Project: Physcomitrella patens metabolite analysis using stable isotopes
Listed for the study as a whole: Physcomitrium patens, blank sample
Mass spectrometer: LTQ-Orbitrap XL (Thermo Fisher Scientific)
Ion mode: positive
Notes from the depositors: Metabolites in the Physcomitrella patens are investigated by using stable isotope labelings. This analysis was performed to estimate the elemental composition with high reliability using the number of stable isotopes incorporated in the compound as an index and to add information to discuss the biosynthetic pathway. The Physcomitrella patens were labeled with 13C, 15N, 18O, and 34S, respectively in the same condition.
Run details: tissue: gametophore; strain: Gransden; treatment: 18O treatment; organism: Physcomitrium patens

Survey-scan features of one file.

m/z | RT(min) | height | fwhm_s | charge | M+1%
302.186 | 13.66 | 3.5e4 | 17 | - | -
316.202 | 13.66 | 3.4e4 | 19 | 1 | 16
253.082 | 13.71 | 2.3e4 | 9 | - | -
400.145 | 13.75 | 2.8e4 | 11 | 1 | 15
188.134 | 13.78 | 3.7e4 | 9 | 2 | 31
188.148 | 13.78 | 3.5e4 | 17 | 2 | 39
375.289 | 13.78 | 1.8e4 | 18 | - | -
188.151 | 13.78 | 1.7e4 | 17 | - | -
655.391 | 13.84 | 1.5e5 | 7 | 1 | 30
579.886 | 13.84 | 8.9e4 | 7 | 3 | 98
328.199 | 13.84 | 3.6e4 | 9 | 2 | 31
119.070 | 13.87 | 8.9e4 | 9 | - | -
101.060 | 13.87 | 3.3e4 | 11 | - | -
578.266 | 13.87 | 2.7e4 | 9 | - | -
188.538 | 13.87 | 2.5e4 | 9 | - | -
386.653 | 13.87 | 2.1e4 | 11 | 2 | 41
303.105 | 13.87 | 1.9e4 | 9 | - | -
180.168 | 13.90 | 6.1e4 | 6 | - | -
326.181 | 13.90 | 5.3e4 | 9 | 1 | 13
772.298 | 13.90 | 3.6e4 | 9 | 1 | 29
851.352 | 13.93 | 5.5e4 | 10 | 1 | 38
482.175 | 13.93 | 1.7e4 | 18 | - | -
179.169 | 13.97 | 2.8e4 | 18 | 2 | 31
357.329 | 14.00 | 3.3e4 | 7 | - | -
179.669 | 14.00 | 2.8e4 | 7 | - | -
179.171 | 14.00 | 2.5e4 | 14 | 2 | 34
386.129 | 14.02 | 1.2e5 | 10 | 1 | 12
210.160 | 14.02 | 8.0e4 | 7 | 1 | 11
170.652 | 14.02 | 6.4e4 | 12 | 2 | 22
321.112 | 14.02 | 5.0e4 | 10 | 1 | 10
605.412 | 14.02 | 2.2e4 | 7 | - | -
351.092 | 14.02 | 1.7e4 | 10 | - | -
163.651 | 14.05 | 1.0e5 | 15 | 2 | 15
179.168 | 14.05 | 7.8e4 | 12 | 2 | 11
179.161 | 14.05 | 7.5e4 | 6 | - | -
179.664 | 14.05 | 5.4e4 | 18 | 1 | 9
301.092 | 14.05 | 2.4e4 | 18 | 1 | 18
372.150 | 14.05 | 1.7e4 | 10 | - | -
480.171 | 14.08 | 9.4e4 | 19 | 1 | 21
266.223 | 14.08 | 8.2e4 | 17 | 1 | 18
325.306 | 14.08 | 5.4e4 | 17 | 1 | 20
238.228 | 14.08 | 2.7e4 | 17 | 1 | 20
622.255 | 14.08 | 2.5e4 | 10 | - | -
605.229 | 14.08 | 2.1e4 | 10 | 1 | 21
325.314 | 14.08 | 2.1e4 | 15 | - | -
163.145 | 14.08 | 2.0e4 | 21 | - | -
323.127 | 14.08 | 1.7e4 | 10 | - | -
325.318 | 14.08 | 1.7e4 | 10 | - | -
460.203 | 14.10 | 2.2e4 | 13 | - | -
544.224 | 14.10 | 1.7e4 | 8 | - | -
263.096 | 14.13 | 1.7e5 | 8 | 1 | 11
311.134 | 14.13 | 8.8e4 | 8 | 1 | 8
635.423 | 14.13 | 6.3e4 | 12 | 1 | 26
149.081 | 14.13 | 6.2e4 | 8 | - | -
325.281 | 14.13 | 1.9e4 | 12 | - | -
163.155 | 14.16 | 9.0e4 | 12 | - | -
327.303 | 14.19 | 8.5e4 | 17 | - | -
163.160 | 14.19 | 3.8e4 | 9 | 2 | 19
163.142 | 14.19 | 3.5e4 | 9 | 2 | 19
163.166 | 14.19 | 2.3e4 | 9 | - | -
163.162 | 14.19 | 2.2e4 | 13 | 2 | 32
163.136 | 14.19 | 2.1e4 | 11 | 2 | 21
325.321 | 14.19 | 1.9e4 | 9 | - | -
325.269 | 14.19 | 1.9e4 | 17 | - | -
158.003 | 14.22 | 1.3e5 | 63 | - | -
252.207 | 14.22 | 9.6e4 | 17 | 1 | 10
605.412 | 14.22 | 5.2e4 | 7 | 1 | 38
375.061 | 14.22 | 2.5e4 | 9 | - | -
325.311 | 14.22 | 2.5e4 | 17 | 1 | 19
303.210 | 14.22 | 2.4e4 | 7 | - | -
325.277 | 14.22 | 2.4e4 | 7 | - | -
325.283 | 14.22 | 2.3e4 | 7 | - | -
334.034 | 14.22 | 1.7e4 | 9 | - | -
101.060 | 14.25 | 1.4e5 | 11 | 1 | 3
281.123 | 14.25 | 7.9e4 | 11 | 1 | 9
166.086 | 14.25 | 6.6e4 | 19 | - | -
326.181 | 14.25 | 4.3e4 | 11 | 1 | 13
163.135 | 14.25 | 4.2e4 | 7 | 2 | 10
578.266 | 14.25 | 3.1e4 | 9 | 1 | 25
561.239 | 14.25 | 2.6e4 | 9 | 1 | 20
188.538 | 14.25 | 2.2e4 | 11 | - | -
303.105 | 14.25 | 1.7e4 | 11 | - | -
173.136 | 14.28 | 1.0e5 | 10 | - | -
487.166 | 14.31 | 3.3e4 | 11 | 1 | 16
350.145 | 14.31 | 2.2e4 | 11 | - | -
143.034 | 14.31 | 1.8e4 | 11 | - | -
665.269 | 14.35 | 1.1e5 | 9 | 2 | 51
305.087 | 14.35 | 7.3e4 | 11 | 1 | 10
642.224 | 14.35 | 4.5e4 | 11 | 1 | 25
325.113 | 14.35 | 3.4e4 | 13 | 1 | 12
166.086 | 14.39 | 9.2e4 | 9 | - | -
479.187 | 14.39 | 8.0e4 | 9 | 1 | 17
163.133 | 14.39 | 6.0e4 | 13 | - | -
305.001 | 14.39 | 3.5e4 | 14 | - | -
181.073 | 14.39 | 3.4e4 | 9 | - | -
230.024 | 14.39 | 3.2e4 | 12 | - | -
625.743 | 14.39 | 2.6e4 | 9 | 2 | 41
279.101 | 14.43 | 1.6e5 | 12 | 1 | 9
345.265 | 14.43 | 1.5e5 | 16 | 1 | 20
189.149 | 14.43 | 7.9e4 | 12 | 2 | 19
493.130 | 14.43 | 5.7e4 | 10 | 1 | 20
377.291 | 14.43 | 4.7e4 | 12 | 1 | 16
173.638 | 14.43 | 3.4e4 | 16 | - | -
460.203 | 14.43 | 1.7e4 | 12 | - | -
245.066 | 14.47 | 4.4e4 | 10 | - | -
262.092 | 14.47 | 2.7e4 | 10 | - | -
706.276 | 14.47 | 2.1e4 | 10 | 1 | 29
312.155 | 14.51 | 1.1e5 | 13 | 1 | 14
632.289 | 14.51 | 1.0e5 | 13 | 1 | 28
222.171 | 14.51 | 2.8e4 | 10 | 2 | 21
138.112 | 14.51 | 2.7e4 | 10 | - | -
121.086 | 14.55 | 9.4e4 | 15 | - | -
286.074 | 14.55 | 2.8e4 | 10 | - | -
111.020 | 14.60 | 6.5e4 | 16 | - | -
288.079 | 14.60 | 1.8e4 | 10 | - | -
119.107 | 14.64 | 6.1e4 | 100 | - | -
110.020 | 14.64 | 5.1e4 | 59 | - | -
456.153 | 14.64 | 4.6e4 | 10 | - | -
1126.453 | 14.64 | 3.9e4 | 12 | 1 | 52
426.179 | 14.64 | 3.4e4 | 10 | 1 | 16
389.156 | 14.64 | 1.7e4 | 20 | 1 | 20
370.134 | 14.68 | 1.3e5 | 9 | 1 | 14
563.730 | 14.68 | 9.2e4 | 12 | 2 | 45
353.108 | 14.68 | 8.6e4 | 9 | 1 | 12
335.097 | 14.68 | 3.9e4 | 9 | 1 | 15
922.389 | 14.68 | 3.3e4 | 9 | - | -
102.034 | 14.68 | 3.2e4 | 45 | - | -
862.300 | 14.68 | 1.7e4 | 9 | 2 | 61
211.573 | 14.72 | 4.9e4 | 10 | - | -
247.129 | 14.72 | 3.1e4 | 11 | - | -
449.224 | 14.72 | 2.2e4 | 11 | - | -
112.018 | 14.72 | 1.9e4 | 15 | - | -
120.081 | 14.75 | 7.4e4 | 9 | - | -
188.141 | 14.75 | 7.1e4 | 17 | - | -
212.575 | 14.75 | 3.1e4 | 10 | - | -
422.138 | 14.75 | 1.9e4 | 11 | - | -
414.161 | 14.75 | 1.8e4 | 13 | - | -
213.577 | 14.75 | 1.7e4 | 10 | - | -
375.276 | 14.77 | 5.6e4 | 13 | 1 | 19
195.141 | 14.77 | 5.5e4 | 10 | 2 | 41
534.128 | 14.77 | 1.7e4 | 10 | - | -
194.639 | 14.80 | 1.0e5 | 12 | 2 | 31
388.271 | 14.80 | 4.4e4 | 10 | - | -
195.154 | 14.82 | 9.7e4 | 11 | 2 | 28
195.144 | 14.82 | 9.2e4 | 10 | 2 | 25
389.278 | 14.82 | 4.4e4 | 11 | - | -
573.190 | 14.82 | 3.8e4 | 8 | 1 | 31
298.090 | 14.82 | 2.3e4 | 9 | - | -
589.283 | 14.82 | 2.0e4 | 13 | 1 | 30
293.134 | 14.82 | 1.7e4 | 11 | - | -
322.169 | 14.82 | 1.7e4 | 17 | - | -
166.083 | 14.85 | 1.5e5 | 6 | - | -
166.091 | 14.85 | 1.1e5 | 10 | 1 | 13
195.155 | 14.85 | 7.8e4 | 9 | 2 | 12
195.145 | 14.85 | 7.3e4 | 13 | 2 | 31
260.139 | 14.85 | 5.9e4 | 15 | - | -
302.186 | 14.85 | 5.6e4 | 13 | 1 | 13
166.080 | 14.85 | 5.1e4 | 9 | - | -
196.653 | 14.85 | 4.7e4 | 13 | - | -
332.699 | 14.85 | 4.7e4 | 8 | 2 | 38
195.653 | 14.85 | 4.3e4 | 11 | 1 | 14
166.077 | 14.85 | 3.8e4 | 10 | - | -
195.161 | 14.85 | 3.8e4 | 11 | 2 | 21
195.157 | 14.85 | 3.6e4 | 9 | 2 | 18
149.060 | 14.85 | 3.5e4 | 9 | - | -
195.159 | 14.85 | 2.8e4 | 11 | 2 | 23
404.153 | 14.85 | 2.2e4 | 10 | - | -
385.731 | 14.85 | 2.1e4 | 6 | - | -
220.118 | 14.87 | 7.4e4 | 8 | - | -
166.081 | 14.87 | 5.2e4 | 11 | - | -
330.218 | 14.87 | 4.9e4 | 15 | 1 | 24
166.073 | 14.87 | 3.5e4 | 9 | - | -
466.171 | 14.87 | 3.0e4 | 8 | - | -
301.092 | 14.87 | 2.6e4 | 6 | - | -
195.165 | 14.87 | 2.6e4 | 12 | 2 | 31
174.591 | 14.87 | 2.4e4 | 13 | 2 | 27
189.149 | 14.87 | 2.0e4 | 9 | - | -
325.113 | 14.87 | 1.9e4 | 17 | - | -
302.223 | 14.87 | 1.7e4 | 15 | - | -
642.239 | 14.87 | 1.7e4 | 8 | - | -
172.128 | 14.90 | 1.5e5 | 12 | 2 | 25
205.129 | 14.90 | 1.5e5 | 13 | 2 | 26
494.187 | 14.90 | 6.8e4 | 10 | 1 | 17
243.183 | 14.90 | 2.7e4 | 12 | - | -
205.125 | 14.90 | 2.5e4 | 19 | 2 | 35
544.224 | 14.90 | 1.8e4 | 9 | - | -
321.166 | 14.93 | 1.6e5 | 17 | - | -
683.386 | 14.93 | 3.7e4 | 9 | - | -
281.107 | 14.93 | 2.7e4 | 11 | - | -
460.181 | 14.93 | 2.6e4 | 9 | - | -
431.112 | 14.93 | 2.4e4 | 11 | - | -
700.788 | 14.96 | 3.8e4 | 8 | 2 | 54
195.647 | 14.96 | 3.5e4 | 14 | - | -
231.050 | 14.96 | 1.9e4 | 9 | - | -
277.092 | 14.96 | 1.8e4 | 11 | - | -
195.123 | 14.99 | 1.1e5 | 9 | - | -
102.091 | 14.99 | 6.5e4 | 17 | - | -
212.149 | 14.99 | 4.2e4 | 11 | - | -
240.181 | 14.99 | 3.7e4 | 9 | - | -
400.145 | 14.99 | 2.5e4 | 8 | - | -
